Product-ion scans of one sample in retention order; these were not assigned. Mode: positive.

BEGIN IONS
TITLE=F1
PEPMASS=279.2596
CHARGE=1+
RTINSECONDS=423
219.1290 100
149.1182 89
205.1343 66
261.2235 15
201.1411 13
187.0235 8
134.1795 7
185.2108 5
204.1488 5
247.2110 4
215.1793 4
190.9663 4
172.1169 3
167.2073 3
243.0539 2
135.1167 2
264.0547 2
END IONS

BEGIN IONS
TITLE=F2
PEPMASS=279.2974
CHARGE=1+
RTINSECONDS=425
149.0977 100
219.1108 49
205.1651 34
201.2158 16
261.1365 9
217.0859 5
223.1107 5
204.2416 5
151.0533 4
173.1483 2
215.1795 2
END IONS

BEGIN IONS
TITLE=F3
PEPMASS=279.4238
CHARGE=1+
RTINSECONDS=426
149.1060 100
219.1374 96
205.1264 50
201.1599 21
261.2418 9
210.1838 6
173.2083 4
163.2107 4
185.1485 3
223.1796 2
END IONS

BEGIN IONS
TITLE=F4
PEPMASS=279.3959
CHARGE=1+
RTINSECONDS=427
149.0946 100
205.1285 76
219.1234 74
201.1409 13
261.1837 12
223.1564 9
251.1796 7
197.1762 4
207.0856 4
243.2333 3
END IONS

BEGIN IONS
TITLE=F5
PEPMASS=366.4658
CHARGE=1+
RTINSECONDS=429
169.1767 100
187.1922 66
295.2083 48
313.2208 21
269.2292 14
331.2551 13
231.1413 10
314.2112 9
209.1964 8
179.1169 7
229.1553 7
261.3047 7
248.9946 6
177.1170 6
201.0549 6
233.2427 6
242.9922 5
228.1480 5
294.2734 4
185.2109 4
189.0555 4
259.0858 4
268.2416 3
245.2106 3
348.2424 3
127.1453 2
191.1477 2
318.1797 2
END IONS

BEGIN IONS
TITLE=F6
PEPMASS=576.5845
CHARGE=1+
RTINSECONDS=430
306.1538 100
558.3676 41
324.1378 41
429.2784 31
177.0880 25
274.1843 16
288.1719 15
178.0064 4
326.3446 4
195.0402 4
540.3811 3
256.1856 2
END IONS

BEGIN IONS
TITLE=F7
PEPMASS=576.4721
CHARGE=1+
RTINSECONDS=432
306.1351 100
558.3507 77
429.2766 67
324.1768 30
274.2007 30
177.1267 17
288.1433 15
558.5087 4
195.1242 4
474.1796 4
540.3390 3
429.5206 3
END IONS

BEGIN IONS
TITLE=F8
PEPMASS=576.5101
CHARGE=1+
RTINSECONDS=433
306.1189 100
429.2978 93
558.3246 90
274.1509 30
324.1305 28
288.0949 22
177.1071 13
181.1017 8
393.3046 6
540.2021 5
336.4028 5
411.3070 4
195.1308 4
526.2443 4
235.2968 4
414.3980 3
160.1481 3
182.0547 3
544.2427 2
199.1009 2
END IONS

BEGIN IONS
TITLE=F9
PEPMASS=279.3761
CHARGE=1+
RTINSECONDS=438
149.1108 100
219.1031 67
205.1345 42
201.0684 11
223.1375 5
261.1271 5
191.1793 2
END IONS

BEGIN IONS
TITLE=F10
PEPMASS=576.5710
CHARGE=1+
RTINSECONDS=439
429.2787 100
558.3234 96
306.1282 59
274.1592 43
324.1018 24
288.0982 24
177.1381 19
390.1171 9
267.2296 4
195.1309 3
257.1171 3
217.1169 2
326.2104 2
END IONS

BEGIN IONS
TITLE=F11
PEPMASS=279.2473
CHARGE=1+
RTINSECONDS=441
219.1253 100
149.1544 88
205.1733 54
201.1231 37
261.1490 9
243.1806 8
177.1794 3
END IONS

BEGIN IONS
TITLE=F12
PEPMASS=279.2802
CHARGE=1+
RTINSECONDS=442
149.1497 100
219.1358 93
205.1622 42
201.0869 14
261.2134 13
218.7439 8
222.1171 5
167.1250 5
267.1170 4
191.1481 4
197.1483 3
215.2421 3
247.2728 2
251.1802 2
END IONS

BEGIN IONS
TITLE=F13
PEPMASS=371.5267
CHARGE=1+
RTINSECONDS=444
129.1729 100
147.1674 67
259.2813 61
241.1556 45
355.1226 14
191.2463 11
256.0736 7
341.0899 6
247.1483 5
209.2418 4
167.1483 4
192.1169 4
133.1593 3
229.2108 3
131.1167 3
287.2419 3
353.0923 3
353.3042 3
210.1452 2
327.1174 2
217.1478 2
293.2106 2
315.1311 2
END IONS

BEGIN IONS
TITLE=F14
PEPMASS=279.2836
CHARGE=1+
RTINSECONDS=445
219.0972 100
149.1599 68
205.1596 39
201.1474 21
261.2237 14
191.1484 5
233.1203 4
179.1795 3
215.1337 3
121.0837 3
251.2738 2
163.1173 2
END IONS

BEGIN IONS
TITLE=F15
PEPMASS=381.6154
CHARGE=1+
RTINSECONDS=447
243.1769 100
215.1904 96
261.1619 85
275.2214 37
197.1958 29
225.1891 27
247.2855 26
229.1655 25
181.1795 25
187.1763 20
257.1475 20
199.1376 17
233.2174 16
211.1268 16
217.1776 15
363.2988 13
161.1302 13
321.2325 13
159.1973 10
149.1297 9
346.3043 8
279.1485 8
303.3054 7
147.1643 7
189.1847 7
169.2078 7
317.2106 7
364.2732 7
163.0590 7
293.2235 6
296.1169 6
157.1748 6
237.2013 6
219.0898 6
338.1814 6
191.1980 6
END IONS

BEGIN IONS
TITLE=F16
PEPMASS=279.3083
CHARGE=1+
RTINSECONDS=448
149.1106 100
219.1283 82
205.1659 46
201.1526 20
223.0900 4
215.2395 3
233.2106 3
159.1169 3
147.0858 3
261.1172 3
166.9734 2
221.1168 2
END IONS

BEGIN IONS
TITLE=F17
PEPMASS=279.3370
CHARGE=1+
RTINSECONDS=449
149.0667 100
219.1228 99
205.1095 81
261.1955 37
201.0311 15
191.1892 11
243.1604 10
219.2443 9
225.1491 5
201.1794 5
223.0668 4
162.1795 3
217.2415 2
END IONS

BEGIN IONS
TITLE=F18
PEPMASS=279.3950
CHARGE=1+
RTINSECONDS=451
149.1414 100
219.1390 75
205.1178 44
201.1722 15
261.2040 12
215.1350 11
243.2046 8
233.2250 6
217.1924 3
196.1479 3
167.1483 3
END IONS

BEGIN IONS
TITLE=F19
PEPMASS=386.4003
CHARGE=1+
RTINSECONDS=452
297.1693 100
299.2210 38
340.2308 33
368.2313 12
281.2171 10
279.2322 6
247.1599 5
322.1993 5
253.2198 4
333.1489 4
263.1210 3
183.2200 3
298.1996 3
211.1484 3
233.2144 3
351.2625 2
261.2162 2
235.2090 2
229.1592 2
END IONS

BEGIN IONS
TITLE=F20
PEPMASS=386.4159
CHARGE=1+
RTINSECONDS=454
297.1955 100
340.2460 37
299.2007 34
281.2643 19
368.1906 6
253.1731 5
261.1905 4
322.2141 4
279.1188 4
263.1252 4
229.1498 4
223.2423 3
217.1827 3
341.2335 3
235.2390 3
153.1699 2
END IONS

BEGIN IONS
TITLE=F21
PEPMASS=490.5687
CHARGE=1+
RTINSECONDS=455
309.1704 100
273.1541 68
255.1405 53
165.1843 23
175.1980 21
275.1642 16
257.1595 16
231.2502 15
225.1518 14
293.2078 14
243.1883 13
291.2210 10
171.0094 10
237.0880 8
199.1322 8
326.2301 8
308.2224 7
249.1691 7
472.2570 6
458.2288 6
207.2642 6
201.1538 6
191.2182 6
227.1829 5
311.2108 5
189.2075 5
209.1522 5
337.2131 5
460.1484 5
144.1170 5
229.1453 4
230.1168 4
177.1334 4
211.1170 4
317.1482 4
207.0399 3
END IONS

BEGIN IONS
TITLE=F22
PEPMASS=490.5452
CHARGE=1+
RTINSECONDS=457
309.1886 100
255.1342 48
225.1434 28
275.2042 28
147.1236 26
165.0829 20
273.1534 18
231.2555 16
291.2969 15
219.1887 11
146.1166 11
237.1628 11
164.2148 10
179.1277 10
344.2392 9
207.1120 8
469.0861 8
311.0894 7
213.0483 7
191.2108 6
181.0232 6
245.2421 6
243.1788 6
473.3045 5
201.2131 5
239.0849 5
293.2279 5
308.2419 5
265.1792 4
203.0858 4
217.0855 4
227.1933 4
257.2416 4
213.2363 4
209.1794 3
162.1793 3
END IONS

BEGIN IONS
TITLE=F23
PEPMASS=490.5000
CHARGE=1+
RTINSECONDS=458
309.1760 100
255.1336 56
243.1365 42
273.1614 38
225.1535 31
293.2104 28
207.2392 22
231.1956 19
275.1252 18
291.1803 15
473.1453 15
328.1108 11
191.1693 11
187.1934 8
326.1795 7
311.0290 7
434.4923 7
165.1353 7
171.1686 7
329.0857 7
179.0856 7
129.1483 7
213.1483 7
219.2732 6
235.2419 6
275.3434 5
224.8133 5
426.2422 5
311.2251 4
197.1796 4
163.1961 4
253.9617 4
135.1481 4
163.9921 4
217.0862 4
183.1579 4
END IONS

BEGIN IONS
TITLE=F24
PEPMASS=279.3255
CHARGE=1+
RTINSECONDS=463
149.1461 100
219.1013 77
205.1432 32
173.1480 6
181.1481 6
201.0966 6
191.0550 5
243.1500 4
261.1208 2
END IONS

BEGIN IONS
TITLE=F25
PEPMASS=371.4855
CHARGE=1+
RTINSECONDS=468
147.1721 100
259.3200 34
191.1440 24
241.2297 22
325.1443 15
355.1970 12
353.1011 11
343.1168 11
259.0179 9
327.0856 8
321.1534 8
341.1364 7
293.1793 6
340.2974 6
353.2802 6
339.2417 5
219.2424 5
354.3675 4
309.2107 4
329.2105 4
335.3365 3
243.2416 3
273.3348 3
220.0543 3
239.8477 2
209.0511 2
294.2759 2
END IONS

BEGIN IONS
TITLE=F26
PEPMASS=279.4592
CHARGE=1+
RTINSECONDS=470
219.0941 100
149.1236 99
205.1035 47
201.1107 14
220.0334 6
223.1283 4
191.1168 3
261.2212 3
238.0576 3
167.0857 3
159.0860 2
END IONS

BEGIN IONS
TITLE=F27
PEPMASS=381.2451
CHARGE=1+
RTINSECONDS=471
261.1888 100
243.1442 60
215.1685 45
201.2245 45
275.2058 32
225.1533 29
293.1480 27
197.1642 21
233.1738 17
187.1919 15
173.1590 15
363.3627 15
247.2120 15
199.2028 14
171.2037 13
169.1530 12
163.1309 12
181.2012 11
159.1569 11
362.2515 10
189.1227 9
219.2234 9
143.1416 8
307.1021 7
217.1342 7
205.0736 7
203.1001 6
175.1902 6
279.0795 6
165.1795 5
291.2349 5
166.1266 5
372.3358 5
191.2387 5
207.1109 4
298.2106 4
END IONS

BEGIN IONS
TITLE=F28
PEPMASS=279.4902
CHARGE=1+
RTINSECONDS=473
149.1260 100
219.1146 92
205.1193 58
201.1499 12
261.1483 5
223.1750 4
191.0498 3
237.1540 2
189.1792 2
167.2107 2
220.0857 2
187.1794 2
END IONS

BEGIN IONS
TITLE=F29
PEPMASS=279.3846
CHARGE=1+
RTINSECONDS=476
219.1303 100
149.1378 95
205.1368 47
201.1515 10
243.1833 5
221.2733 3
191.0264 3
261.1255 3
167.1790 2
143.1481 2
END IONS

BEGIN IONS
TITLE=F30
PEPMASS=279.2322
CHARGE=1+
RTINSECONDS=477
149.0895 100
219.1501 51
205.1523 37
261.2830 12
167.0856 7
161.1167 4
235.2440 3
201.0166 3
145.0775 3
223.1795 2
243.1831 2
247.2107 2
END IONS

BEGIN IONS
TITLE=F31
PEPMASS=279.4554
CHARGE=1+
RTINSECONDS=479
149.1219 100
219.1215 77
205.1552 34
201.1152 17
233.1891 7
187.1168 6
261.1030 4
223.1410 4
END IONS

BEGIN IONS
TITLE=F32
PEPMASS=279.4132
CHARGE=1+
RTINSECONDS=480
149.0941 100
219.1337 75
205.1623 58
201.2049 10
191.0804 4
223.2109 4
END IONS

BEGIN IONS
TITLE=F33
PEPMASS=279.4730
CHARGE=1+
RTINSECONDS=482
149.1427 100
219.1710 54
205.1181 42
201.0971 23
223.2129 7
191.0285 6
231.1170 3
238.2106 3
261.2102 3
159.1480 3
202.0544 3
215.1484 3
END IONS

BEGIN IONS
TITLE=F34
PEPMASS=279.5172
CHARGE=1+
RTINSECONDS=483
149.0876 100
219.1388 88
205.0727 48
201.1384 10
261.2040 6
191.1758 6
190.7784 4
207.2421 3
247.1170 3
202.0546 3
END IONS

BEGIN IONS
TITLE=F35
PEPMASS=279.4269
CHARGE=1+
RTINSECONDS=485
219.1468 100
149.1241 81
205.1372 45
201.1813 18
223.1796 9
261.0837 4
173.1167 3
219.9923 2
END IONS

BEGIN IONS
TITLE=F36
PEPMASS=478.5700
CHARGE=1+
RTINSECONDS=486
177.2167 100
249.1849 32
460.3026 27
317.1498 24
389.2697 21
407.2813 19
425.2646 18
231.1207 16
195.2111 13
443.2774 11
300.2732 10
303.2787 7
321.1799 7
301.2731 7
443.0353 6
297.2634 6
421.7115 5
213.2097 4
316.3358 4
461.2524 4
418.8668 4
226.1798 4
442.1483 3
434.2739 3
178.2287 3
183.0506 3
366.1797 3
235.2417 3
296.3351 3
380.1799 2
211.1478 2
247.1478 2
310.1486 2
END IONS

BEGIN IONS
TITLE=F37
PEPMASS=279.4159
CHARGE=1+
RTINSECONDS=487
149.0791 100
219.1391 92
205.1317 44
201.1699 19
177.1171 5
223.2732 4
261.1795 3
END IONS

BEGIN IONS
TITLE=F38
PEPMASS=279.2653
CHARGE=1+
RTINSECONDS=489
219.1280 100
149.1134 95
205.1555 45
201.1404 12
221.0545 8
243.2662 7
261.2295 6
233.1795 4
165.1796 4
199.1794 4
225.1480 3
161.2104 3
260.1484 2
173.1483 2
223.1790 2
END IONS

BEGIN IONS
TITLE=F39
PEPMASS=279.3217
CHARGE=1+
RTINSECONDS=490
149.1257 100
219.1190 72
205.1001 33
201.1575 14
215.1167 4
251.0588 3
167.0853 3
173.1484 2
END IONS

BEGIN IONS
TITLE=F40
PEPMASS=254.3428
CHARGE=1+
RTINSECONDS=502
149.1841 100
236.1817 20
131.1407 11
208.2107 6
237.1876 5
107.1264 3
END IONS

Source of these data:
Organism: Chlosyne lacinia
Preparation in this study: Freeze-dried samples extracted with MeOH:H2O 7:3 with hydrocortisone internal standard; C18 column, water/acetonitrile with 0.1% formic acid gradient; Bruker amaZon SL ion trap, positive mode.
Study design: Plant-insect interaction between Tithonia diversifolia and the butterfly Chlosyne lacinia was profiled by untargeted LC-MS/MS. Extracts of plant leaves and of insect feces, larvae, pupae, butterflies and eggs were compared to follow how plant metabolites are processed.
Sample: material: feces; method: positive mode, ion trap; extract: methanol:water 7:3
Data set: C.lacinia e T. diversifolia
